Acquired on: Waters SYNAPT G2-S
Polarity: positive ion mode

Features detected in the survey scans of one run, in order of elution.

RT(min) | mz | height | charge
18.23 | 1194.047 | 3.9e2 | -
18.26 | 550.603 | 7.5e2 | -
18.26 | 1169.285 | 8.4e2 | -
18.26 | 1173.277 | 3.6e2 | -
18.27 | 836.196 | 7.7e2 | -
18.27 | 340.037 | 3.8e2 | -
18.27 | 391.038 | 6.2e2 | -
18.27 | 951.245 | 5.3e2 | 1
18.28 | 515.516 | 8.0e2 | 1
18.28 | 459.457 | 6.9e2 | -
18.29 | 495.043 | 7.1e2 | -
18.29 | 1095.255 | 4.8e2 | -
18.29 | 911.207 | 4.4e2 | -
18.29 | 1025.244 | 4.2e2 | -
18.29 | 950.249 | 5.2e2 | -
18.31 | 1169.291 | 7.9e2 | -
18.31 | 801.207 | 4.6e2 | -
18.31 | 799.210 | 8.0e2 | -
18.31 | 985.229 | 4.0e2 | -
18.31 | 340.034 | 3.9e2 | -
18.33 | 338.038 | 6.7e2 | -
18.33 | 450.031 | 3.9e2 | -
18.33 | 237.017 | 7.9e2 | -
18.33 | 984.225 | 5.9e2 | -
18.33 | 1058.237 | 5.5e2 | -
18.33 | 119.014 | 4.8e2 | -
18.36 | 355.057 | 4.8e2 | -
18.36 | 133.029 | 4.3e2 | -
18.36 | 554.032 | 3.6e2 | -
18.39 | 115.019 | 8.0e2 | -
18.39 | 1098.282 | 4.0e2 | -
18.39 | 711.039 | 3.6e2 | 1
18.43 | 147.044 | 5.7e2 | -
18.43 | 983.221 | 7.1e2 | -
18.43 | 1132.271 | 6.8e2 | -
18.43 | 1057.231 | 4.1e2 | -
18.43 | 1196.022 | 4.0e2 | -
18.43 | 340.034 | 3.7e2 | -
18.44 | 1172.283 | 6.5e2 | -
18.44 | 951.239 | 7.8e2 | -
18.45 | 1025.250 | 4.1e2 | -
18.45 | 1054.228 | 4.4e2 | -
18.45 | 281.042 | 3.9e2 | -
18.46 | 1099.260 | 4.0e2 | -
18.46 | 800.210 | 6.8e2 | -
18.48 | 336.042 | 4.5e2 | -
18.48 | 613.166 | 3.8e2 | -
18.48 | 1096.261 | 7.0e2 | -
18.48 | 1173.284 | 4.4e2 | -
18.48 | 395.032 | 3.8e2 | -
18.49 | 877.226 | 4.2e2 | -
18.49 | 605.035 | 6.1e2 | -
18.50 | 607.033 | 6.4e2 | -
18.50 | 711.030 | 5.0e2 | -
18.50 | 349.100 | 4.0e2 | -
18.51 | 836.204 | 4.6e2 | -
18.51 | 1172.286 | 6.1e2 | -
18.51 | 337.083 | 5.0e2 | -
18.51 | 603.041 | 4.1e2 | -
18.51 | 762.181 | 7.9e2 | -
18.51 | 1194.032 | 4.8e2 | -
18.51 | 550.609 | 3.8e2 | -
18.52 | 1099.274 | 4.5e2 | -
18.52 | 910.222 | 6.2e2 | -
18.52 | 1133.257 | 4.1e2 | -
18.52 | 711.036 | 4.2e2 | -
18.53 | 1098.272 | 7.8e2 | -
18.53 | 340.036 | 4.2e2 | -
18.53 | 1171.293 | 7.4e2 | -
18.53 | 393.035 | 5.3e2 | -
18.53 | 230.241 | 4.1e2 | -
18.53 | 258.270 | 3.9e2 | -
18.55 | 1057.253 | 6.3e2 | -
18.55 | 1132.268 | 4.3e2 | -
18.55 | 539.141 | 4.0e2 | -
18.55 | 236.055 | 3.8e2 | -
18.56 | 1058.237 | 6.9e2 | -
18.57 | 1169.297 | 6.9e2 | -
18.57 | 751.200 | 4.1e2 | -
18.62 | 249.069 | 4.2e2 | -
18.62 | 801.210 | 5.1e2 | -
18.62 | 1192.039 | 4.4e2 | -
18.63 | 876.234 | 3.7e2 | -
18.64 | 538.147 | 4.9e2 | 1
18.65 | 1198.020 | 4.1e2 | -
18.65 | 1023.268 | 6.9e2 | -
18.65 | 251.030 | 6.6e2 | -
18.65 | 835.213 | 4.7e2 | -
18.66 | 340.036 | 5.4e2 | -
18.66 | 391.034 | 3.7e2 | -
18.67 | 910.214 | 6.4e2 | -
18.68 | 495.042 | 6.4e2 | -
18.68 | 1131.270 | 5.7e2 | -
18.68 | 983.235 | 7.6e2 | -
18.68 | 442.159 | 5.7e2 | -
18.68 | 951.246 | 5.4e2 | -
18.68 | 362.355 | 4.0e2 | -
18.68 | 1170.276 | 5.8e2 | -
18.68 | 715.031 | 5.2e2 | -
18.69 | 515.513 | 7.2e2 | -
